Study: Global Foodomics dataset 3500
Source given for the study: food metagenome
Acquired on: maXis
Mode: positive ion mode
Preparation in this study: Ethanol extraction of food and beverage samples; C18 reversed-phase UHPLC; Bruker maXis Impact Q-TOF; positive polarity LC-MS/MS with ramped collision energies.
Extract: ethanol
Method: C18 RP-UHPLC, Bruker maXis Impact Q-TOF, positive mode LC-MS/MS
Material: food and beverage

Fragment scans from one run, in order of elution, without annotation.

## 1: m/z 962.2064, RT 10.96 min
# LOW ABUNDANCE, below 10%
89.062; 177.115; 263.242; 351.296
# LESS ABUNDANT, 10-50%
133.089; 308.272; 309.283
# ABUNDANT, above 50% of base peak
307.269

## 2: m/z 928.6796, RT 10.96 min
# LOW ABUNDANCE, below 10%
89.061; 177.116; 195.128; 239.154; 263.242; 283.270
# LESS ABUNDANT, 10-50%
133.089; 308.273; 309.283
# ABUNDANT, above 50% of base peak
307.268

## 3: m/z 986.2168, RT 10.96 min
# LOW ABUNDANCE, below 10%
89.062; 177.116; 245.232; 263.243; 283.267; 309.280; 351.296
# LESS ABUNDANT, 10-50%
133.089; 308.273
# ABUNDANT, above 50% of base peak
307.269

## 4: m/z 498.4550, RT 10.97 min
# LOW ABUNDANCE, below 10%
177.098; 189.094; 234.162
# LESS ABUNDANT, 10-50%
175.080; 203.108; 233.157; 495.546; 496.522
# ABUNDANT, above 50% of base peak
232.151; 498.455

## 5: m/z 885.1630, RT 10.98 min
# LOW ABUNDANCE, below 10%
177.117; 245.232; 263.243; 283.269; 310.288; 335.303
# LESS ABUNDANT, 10-50%
133.090; 308.272; 309.284
# ABUNDANT, above 50% of base peak
307.269

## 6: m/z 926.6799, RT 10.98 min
# LOW ABUNDANCE, below 10%
89.064; 177.116; 239.154; 263.242; 283.270; 310.287
# LESS ABUNDANT, 10-50%
133.089; 308.274; 309.285
# ABUNDANT, above 50% of base peak
307.269

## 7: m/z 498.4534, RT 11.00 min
# LOW ABUNDANCE, below 10%
176.087; 204.117; 234.162
# LESS ABUNDANT, 10-50%
175.077; 189.096; 203.112; 495.544
# ABUNDANT, above 50% of base peak
232.150; 233.157; 498.454

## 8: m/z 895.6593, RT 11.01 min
# LOW ABUNDANCE, below 10%
89.063; 263.243; 283.267; 335.301; 877.516
# LESS ABUNDANT, 10-50%
133.089; 308.274; 310.288
# ABUNDANT, above 50% of base peak
307.269; 309.285

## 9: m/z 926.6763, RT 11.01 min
# LOW ABUNDANCE, below 10%
89.063; 177.115; 245.232; 263.241; 283.271; 310.290
# LESS ABUNDANT, 10-50%
133.089; 308.274; 309.284
# ABUNDANT, above 50% of base peak
307.269

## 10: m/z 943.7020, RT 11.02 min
# LOW ABUNDANCE, below 10%
89.063; 177.117; 245.229; 263.242; 309.283
# LESS ABUNDANT, 10-50%
133.089; 308.273
# ABUNDANT, above 50% of base peak
307.269

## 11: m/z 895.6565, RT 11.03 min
# LOW ABUNDANCE, below 10%
89.063; 177.115; 263.243; 283.271; 335.299
# LESS ABUNDANT, 10-50%
133.089; 308.274; 310.288
# ABUNDANT, above 50% of base peak
307.269; 309.286

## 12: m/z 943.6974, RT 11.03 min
# LOW ABUNDANCE, below 10%
165.094; 177.115; 245.230; 263.241
# LESS ABUNDANT, 10-50%
133.089; 308.274; 309.282
# ABUNDANT, above 50% of base peak
307.270
